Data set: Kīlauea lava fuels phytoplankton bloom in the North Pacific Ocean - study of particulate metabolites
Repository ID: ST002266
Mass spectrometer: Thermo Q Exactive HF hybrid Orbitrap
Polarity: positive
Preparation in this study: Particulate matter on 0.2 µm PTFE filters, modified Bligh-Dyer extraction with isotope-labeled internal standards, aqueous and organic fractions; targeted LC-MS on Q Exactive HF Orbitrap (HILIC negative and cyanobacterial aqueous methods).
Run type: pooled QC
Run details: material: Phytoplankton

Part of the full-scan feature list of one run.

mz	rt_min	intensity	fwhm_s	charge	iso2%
111.0206	7.15	5.2e5	1	-	-
199.0294	7.15	4.8e5	330	-	-
148.1059	7.15	1.1e5	3	-	-
223.1380	7.15	8.4e4	3	-	-
188.5634	7.17	2.2e5	6	2	-
111.0206	7.18	5.4e5	2	-	-
197.0199	7.18	4.6e4	3	-	-
141.9834	7.18	4.9e4	4	-	-
156.9907	7.19	2.1e5	2	-	-
169.0170	7.19	4.3e4	151	-	-
315.1580	7.20	3.5e4	2	-	-
111.0206	7.20	5.2e5	4	-	-
637.3078	7.21	8.4e4	2	1	-
413.2887	7.21	6.0e4	2	2	-
197.0201	7.21	4.8e4	4	-	-
557.3507	7.21	3.7e4	2	-	-
253.1435	7.22	5.4e4	3	-	-
602.3751	7.23	1.8e5	2	1	-
453.3438	7.23	1.1e5	3	2	-
469.8309	7.23	4.3e4	4	-	-
212.1646	7.24	6.4e5	3	1	-
230.1752	7.24	4.2e5	3	1	-
103.0322	7.24	1.9e5	176	-	-
153.1274	7.24	6.4e4	4	-	-
166.1590	7.24	3.9e4	2	-	-
169.0754	7.24	3.8e4	3	-	-
124.0414	7.24	2.1e5	9	-	-
158.1540	7.24	1.6e5	9	-	-
217.1435	7.24	1.1e5	3	-	-
337.1435	7.24	8.5e4	3	-	-
184.1697	7.24	5.7e4	3	-	-
252.1570	7.24	5.7e4	3	-	-
275.2331	7.24	5.5e4	2	-	-
181.1223	7.24	5.4e4	4	-	-
241.1798	7.24	3.5e4	8	-	-
199.1329	7.25	5.5e4	3	-	-
135.1169	7.25	4.2e4	5	-	-
189.5887	7.25	4.0e4	3	-	-
209.0597	7.26	6.7e4	3	-	-
141.9835	7.27	4.9e4	5	-	-
111.5222	7.27	4.8e4	10	-	-
222.6227	7.28	5.6e4	7	-	-
99.0141	7.28	3.7e4	4	-	-
101.7688	7.29	3.5e4	34	-	-
287.1406	7.29	6.0e4	4	-	-
453.3436	7.30	4.8e4	3	2	-
197.0200	7.31	4.5e4	4	-	-
646.4011	7.32	9.7e4	3	1	-
102.0271	7.32	7.1e4	13	-	-
95.5460	7.32	4.9e4	17	-	-
209.0767	7.33	6.0e4	4	-	-
111.0206	7.33	5.4e5	7	-	-
197.0199	7.33	5.4e4	1	-	-
156.9907	7.34	2.3e5	9	-	-
342.2640	7.35	2.0e5	2	1	-
124.0424	7.35	2.0e5	1	-	-
150.9959	7.35	4.3e4	85	-	-
122.5563	7.35	3.9e4	20	-	-
188.5634	7.35	2.1e5	6	-	-
144.9937	7.36	3.7e4	8	-	-
197.0201	7.36	4.4e4	3	-	-
99.0141	7.36	3.7e4	5	-	-
115.5574	7.37	4.2e4	15	-	-
111.0206	7.38	4.8e5	4	-	-
155.9907	7.38	1.2e5	408	-	-
111.5219	7.38	5.3e4	1	-	-
223.0636	7.38	3.8e4	5	-	-
165.0703	7.38	1.1e5	160	-	-
102.0426	7.38	6.5e4	6	-	-
356.2795	7.38	5.8e4	2	-	-
191.1066	7.38	4.5e4	3	-	-
122.5383	7.38	4.2e4	10	-	-
188.5634	7.39	2.0e5	3	-	-
690.4274	7.39	5.5e4	2	-	-
552.2934	7.39	4.4e4	3	-	-
300.1058	7.40	4.3e4	11	-	-
156.9907	7.40	2.1e5	5	-	-
141.9835	7.40	6.6e4	9	-	-
218.1571	7.40	5.3e4	10	-	-
183.9886	7.40	5.1e4	18	-	-
165.0677	7.41	2.0e5	242	-	-
216.1958	7.41	1.9e5	3	-	-
102.0917	7.41	7.2e4	4	-	-
198.1853	7.41	5.8e4	4	-	-
111.5213	7.41	4.4e4	2	-	-
124.0421	7.41	2.0e5	3	-	-
466.2286	7.41	6.0e4	2	-	-
135.0805	7.41	3.8e4	115	-	-
111.5218	7.42	6.7e4	3	-	-
197.0199	7.42	4.7e4	3	-	-
449.2019	7.42	4.4e4	3	-	-
102.0917	7.43	6.8e4	4	-	-
188.5634	7.44	2.0e5	1	-	-
167.1430	7.44	6.1e4	3	-	-
185.1537	7.44	5.0e4	3	-	-
141.9835	7.44	4.3e4	2	-	-
102.0275	7.44	9.0e4	6	-	-
149.1325	7.44	4.3e4	3	-	-
199.5656	7.45	7.7e4	23	-	-
156.9906	7.45	2.0e5	1	-	-
220.0789	7.46	1.1e5	25	-	-
111.0206	7.46	5.4e5	4	-	-
156.9907	7.47	2.2e5	3	-	-
188.5635	7.47	2.1e5	3	-	-
197.0202	7.47	4.8e4	5	-	-
166.0645	7.48	2.3e5	242	-	-
222.6211	7.49	6.1e4	13	-	-
297.1474	7.49	4.7e4	2	-	-
111.5221	7.49	4.6e4	3	-	-
260.1134	7.50	1.5e5	24	-	-
295.1505	7.50	9.1e4	40	-	-
168.0099	7.50	7.5e4	342	-	-
102.0917	7.50	5.7e4	3	-	-
141.9834	7.50	4.6e4	3	-	-
214.9862	7.50	4.5e4	20	-	-
111.5219	7.51	4.5e4	2	-	-
156.9907	7.51	2.2e5	2	-	-
102.0274	7.51	8.4e4	9	-	-
99.0141	7.51	3.8e4	3	-	-
144.9708	7.51	3.8e4	2	-	-
334.7515	7.52	3.7e4	2	-	-
197.0198	7.53	4.8e4	2	-	-
94.5460	7.53	3.1e5	80	-	-
222.6229	7.53	4.9e4	2	-	-
183.0339	7.53	4.5e4	90	-	-
111.0206	7.54	5.4e5	6	-	-
286.1569	7.55	1.2e5	3	1	-
111.5222	7.56	4.9e4	4	-	-
197.0202	7.56	4.8e4	4	-	-
304.6904	7.56	3.6e4	11	-	-
330.1800	7.57	4.3e4	4	-	-
95.0491	7.58	2.2e5	1	-	-
141.9836	7.58	6.0e4	18	-	-
95.0443	7.59	3.9e5	156	-	-
329.1738	7.59	4.4e4	2	-	-
111.0206	7.59	5.5e5	2	-	-
484.2698	7.61	1.9e5	3	1	-
202.2166	7.61	8.8e4	24	-	-
247.2462	7.62	3.5e5	21	-	-
215.9800	7.62	2.0e5	148	-	-
188.5635	7.62	1.9e5	4	-	-
111.5213	7.62	4.7e4	3	-	-
124.0414	7.63	2.0e5	4	-	-
295.1415	7.63	3.6e4	2	-	-
111.0206	7.64	5.3e5	4	-	-
102.0412	7.65	9.1e4	10	-	-
122.5580	7.65	3.9e4	5	-	-
102.0276	7.65	9.4e4	5	-	-
122.5385	7.65	4.3e4	10	-	-
95.0496	7.66	2.9e5	5	-	-
330.2277	7.66	3.6e4	2	-	-
267.1593	7.67	1.5e5	3	1	-
249.1487	7.67	5.9e4	3	-	-
180.5745	7.67	4.4e4	4	-	-
198.0173	7.67	3.8e4	16	-	-
156.9907	7.67	2.2e5	4	-	-
198.1854	7.67	6.4e4	4	-	-
102.0917	7.68	6.9e4	8	-	-
222.6216	7.68	6.2e4	7	-	-
183.9886	7.68	5.5e4	16	-	-
214.1802	7.69	8.0e4	7	-	-
197.1537	7.69	7.7e4	4	-	-
97.5148	7.69	4.3e4	4	-	-
194.0595	7.69	4.7e4	14	-	-
122.5566	7.69	3.7e4	14	-	-
102.3007	7.69	3.5e4	6	-	-
102.0271	7.70	7.1e4	6	-	-
104.0710	7.70	8.3e4	487	-	-
124.0446	7.70	6.3e4	1	-	-
342.1734	7.70	3.8e4	3	-	-
102.0917	7.71	5.9e4	3	-	-
391.2937	7.71	4.4e4	2	-	-
111.5217	7.72	5.2e4	3	-	-
111.0205	7.73	5.4e5	1	-	-
124.0432	7.73	1.8e5	3	-	-
180.5744	7.74	4.0e4	5	-	-
151.0052	7.74	3.5e4	17	-	-
218.1571	7.74	5.7e4	48	-	-
293.9994	7.75	7.2e4	7	-	-
176.5538	7.75	4.1e4	7	-	-
274.0897	7.75	8.3e4	3	2	-
111.5215	7.75	4.3e4	7	-	-
317.0912	7.75	4.1e4	8	-	-
181.0717	7.75	4.0e4	12	-	-
180.0730	7.76	3.0e5	7	2	-
380.0954	7.76	8.9e4	6	-	-
102.0917	7.76	7.1e4	6	-	-
197.0202	7.76	5.4e4	12	-	-
320.0571	7.76	4.1e4	5	-	-
111.0206	7.76	5.2e5	3	-	-
196.0480	7.76	3.3e5	5	2	-
209.0767	7.76	1.3e5	3	-	-
262.0496	7.76	6.7e4	5	-	-
209.5730	7.76	3.7e4	8	-	-
370.0665	7.77	1.5e5	6	1	38
167.5485	7.77	1.2e5	7	-	-
189.0597	7.77	1.1e5	5	2	-
102.0273	7.77	7.0e4	7	-	-
348.2747	7.77	6.6e4	3	-	-
295.2269	7.77	5.2e4	2	-	-
156.9907	7.78	2.2e5	5	-	-
117.0282	7.79	4.5e4	15	-	-
214.9862	7.80	4.7e4	41	-	-
111.5222	7.81	6.6e4	6	-	-
222.6213	7.81	6.3e4	9	-	-
197.0202	7.82	5.1e4	7	-	-
113.0600	7.82	7.1e4	4	-	-
357.1686	7.82	5.0e4	3	-	-
124.0413	7.83	1.9e5	14	-	-
309.1309	7.83	1.3e5	3	1	-
304.1756	7.83	7.6e4	3	-	-
276.0149	7.83	5.0e4	12	-	-
290.2690	7.83	5.3e4	10	-	-
103.5323	7.84	5.4e4	3	-	-
102.3007	7.84	3.8e4	29	-	-
188.5634	7.86	2.0e5	4	-	-
167.9985	7.87	1.6e5	458	-	-
146.5187	7.87	3.6e4	29	-	-
251.1279	7.87	3.6e4	10	-	-
111.0206	7.87	5.4e5	7	-	-
169.0088	7.87	7.0e4	120	-	-
156.9907	7.88	2.2e5	6	-	-
262.2378	7.88	1.0e5	12	-	-
225.0547	7.88	3.9e4	3	-	-
141.9836	7.89	4.8e4	11	-	-
265.1040	7.91	1.0e5	3	-	-
183.9885	7.91	4.9e4	3	-	-
120.0238	7.91	6.9e4	32	-	-
188.5634	7.92	2.0e5	3	-	-
111.5221	7.92	5.6e4	3	-	-
244.2272	7.92	8.2e4	17	-	-
208.5965	7.92	6.7e4	3	-	-
272.1857	7.93	3.9e5	3	1	-
195.1380	7.93	1.2e5	4	-	-
156.9906	7.93	2.1e5	5	-	-
300.2170	7.93	1.8e5	3	1	-
277.1410	7.93	5.6e4	3	-	-
222.6231	7.93	5.5e4	8	-	-
200.9913	7.93	5.1e4	14	-	-
197.0199	7.93	4.2e4	3	-	-
131.0351	7.93	3.7e4	5	-	-
151.1482	7.93	3.6e4	4	-	-
370.2589	7.94	5.1e4	4	-	-
348.2017	7.95	9.6e4	3	-	-
102.0412	7.95	8.9e4	19	-	-
353.1571	7.95	7.9e4	3	-	-
99.0140	7.95	3.5e4	3	-	-
111.0206	7.96	5.4e5	2	-	-
289.2485	7.96	2.1e5	3	1	-
180.1746	7.96	1.5e5	3	-	-
208.1696	7.96	4.2e4	2	-	-
209.1536	7.96	4.1e4	4	-	-
198.1853	7.97	2.9e5	3	1	-
266.1727	7.97	2.9e5	3	1	-
245.1747	7.97	6.8e4	2	-	-
163.1481	7.97	6.7e4	3	-	-
317.2112	7.97	5.4e4	4	-	-
152.1433	7.97	5.3e4	2	-	-
227.1642	7.97	4.8e4	3	-	-
183.9882	7.97	4.3e4	3	-	-
267.1592	7.97	4.1e4	3	-	-
181.1587	7.97	5.7e4	3	-	-
182.5991	7.97	4.0e4	2	-	-
102.0273	7.98	7.8e4	5	-	-
358.1748	7.98	1.2e5	4	-	-
236.0855	7.98	7.2e4	3	-	-
179.0863	7.98	4.1e4	2	-	-
312.1692	7.98	3.5e4	3	-	-
111.0206	7.99	5.1e5	2	-	-
243.1591	7.99	4.2e4	2	-	-
167.1430	7.99	3.7e4	4	-	-
351.1591	8.00	6.7e4	3	-	-
196.5965	8.00	4.7e4	3	-	-
122.5566	8.00	3.8e4	5	-	-
188.5634	8.00	2.2e5	2	-	-
231.1591	8.00	1.5e5	2	-	-
176.0832	8.00	4.1e4	3	-	-
359.1810	8.01	5.5e4	5	-	-
200.9911	8.01	5.1e4	2	-	-
156.9906	8.02	1.9e5	1	-	-
274.0896	8.02	7.2e4	5	-	-
228.2322	8.02	4.0e4	13	-	-
111.0205	8.03	5.1e5	3	-	-
188.5634	8.03	3.1e5	3	-	-
223.0965	8.03	9.8e4	8	-	-
311.1363	8.03	6.3e4	3	-	-
197.0201	8.03	4.4e4	7	-	-
90.5074	8.03	3.6e4	18	-	-
190.0499	8.04	5.2e4	6	-	-
101.7688	8.04	3.9e4	25	-	-
187.1263	8.04	3.6e4	26	-	-
95.0496	8.04	3.3e5	34	-	-
177.0546	8.04	1.3e5	8	-	-
102.0917	8.04	7.1e4	4	-	-
222.6214	8.04	6.4e4	9	-	-
150.0267	8.04	3.6e4	24	-	-
158.0029	8.05	4.1e5	96	-	-
99.0140	8.05	3.5e4	4	-	-
111.0206	8.05	5.5e5	2	-	-
180.5747	8.05	4.2e4	4	-	-
189.0651	8.05	3.9e4	10	-	-
179.1066	8.06	4.4e4	11	-	-
209.0766	8.06	8.5e4	1	-	-
111.5218	8.07	6.3e4	2	-	-
344.2067	8.07	5.1e4	3	-	-
141.9835	8.07	4.8e4	9	-	-
200.9908	8.07	4.3e4	4	-	-
111.0205	8.08	4.9e5	1	-	-
188.5634	8.08	2.6e5	3	-	-
193.1020	8.08	5.5e4	4	-	-
215.1642	8.08	4.3e4	2	-	-
167.5484	8.09	1.0e5	20	-	-
219.1871	8.09	8.0e4	4	-	-
195.1017	8.09	4.7e4	26	-	-
209.0767	8.09	9.7e4	7	-	-
304.6903	8.09	4.2e4	12	-	-
428.2674	8.09	4.0e4	3	-	-
432.2802	8.09	3.7e4	4	-	-
183.9884	8.10	4.4e4	8	-	-
156.9906	8.11	2.1e5	3	-	-
331.1903	8.11	5.9e4	3	-	-
249.1849	8.11	5.5e4	3	-	-
197.0199	8.11	5.0e4	5	-	-
122.5383	8.11	3.7e4	5	-	-
131.0351	8.12	4.0e4	15	-	-
430.2833	8.12	7.8e4	5	-	-
222.6232	8.13	5.5e4	5	-	-
188.5634	8.13	2.6e5	3	-	-
126.0055	8.13	7.9e4	74	-	-
102.0917	8.13	7.2e4	6	-	-
267.1955	8.13	7.2e4	4	-	-
111.0205	8.16	5.3e5	2	-	-
295.2268	8.16	1.9e5	5	1	-
530.3326	8.16	4.8e4	3	-	-
176.5537	8.16	3.7e4	20	-	-
156.9906	8.17	2.1e5	2	-	-
122.5562	8.17	4.3e4	33	-	-
340.0900	8.18	4.1e4	18	-	-
199.1692	8.19	8.1e4	3	-	-
154.0049	8.19	6.3e4	291	-	-
181.1587	8.19	4.4e4	3	-	-
331.2478	8.19	2.6e5	4	1	-
325.1254	8.19	3.7e4	19	-	-
313.2372	8.21	1.0e5	5	1	-
353.2297	8.21	8.1e4	3	-	-
102.0273	8.21	7.8e4	14	-	-
194.0097	8.21	4.4e4	56	-	-
110.5220	8.22	6.8e5	531	-	-
209.0767	8.22	9.5e4	9	-	-
184.1328	8.22	5.6e4	19	-	-
183.9883	8.22	5.4e4	5	-	-
116.0529	8.23	1.4e5	24	-	-
188.5634	8.23	3.0e5	15	-	-
285.1373	8.23	1.0e5	21	-	-
197.0198	8.23	5.1e4	3	-	-
112.0182	8.25	4.1e5	31	-	-
156.9906	8.25	3.4e5	11	-	-
152.9949	8.25	3.3e5	465	-	-
109.5219	8.25	3.2e5	31	-	-
170.4693	8.25	2.2e5	1	-	-
153.9934	8.25	1.6e5	182	-	-
138.9954	8.25	1.4e5	402	-	-
141.9835	8.25	9.2e4	1	-	-
111.5222	8.25	9.0e4	2	-	-
102.0274	8.25	6.3e4	3	-	-
277.1070	8.25	6.2e4	3	-	-
113.0170	8.25	6.2e4	6	-	-
200.9912	8.25	5.7e4	16	-	-
132.0352	8.25	5.4e4	4	-	-
293.2110	8.25	5.4e4	3	-	-
90.5074	8.25	5.1e4	8	-	-
181.9882	8.25	5.0e4	4	-	-
212.9859	8.25	4.4e4	8	-	-
198.0172	8.25	4.4e4	17	-	-
195.0199	8.25	3.5e4	26	-	-
183.1394	8.26	1.4e5	23	-	-
224.1658	8.26	3.8e4	21	-	-
225.1961	8.27	3.2e5	19	-	-
102.0917	8.27	7.5e4	11	-	-
209.5729	8.27	3.8e4	7	-	-
183.9884	8.28	5.0e4	5	-	-
166.9908	8.28	5.9e4	268	-	-
181.0901	8.29	1.0e5	19	-	-
226.1994	8.29	5.4e4	20	-	-
260.5552	8.29	3.7e4	2	-	-
183.1357	8.30	6.7e4	16	-	-
327.1801	8.30	4.1e4	3	-	-
197.0201	8.31	5.3e4	6	-	-
111.0206	8.33	4.8e5	6	-	-
214.9848	8.33	3.8e4	4	-	-
222.6233	8.34	4.7e4	2	-	-
183.9882	8.34	4.5e4	3	-	-
102.0272	8.34	7.9e4	8	-	-
122.5384	8.34	3.9e4	6	-	-
144.9693	8.34	3.8e4	12	-	-
172.1151	8.35	4.4e4	22	-	-
223.1625	8.37	2.6e5	23	-	-
183.1356	8.38	6.0e4	2	-	-
102.0257	8.38	5.0e4	15	-	-
183.9884	8.39	3.8e4	4	-	-
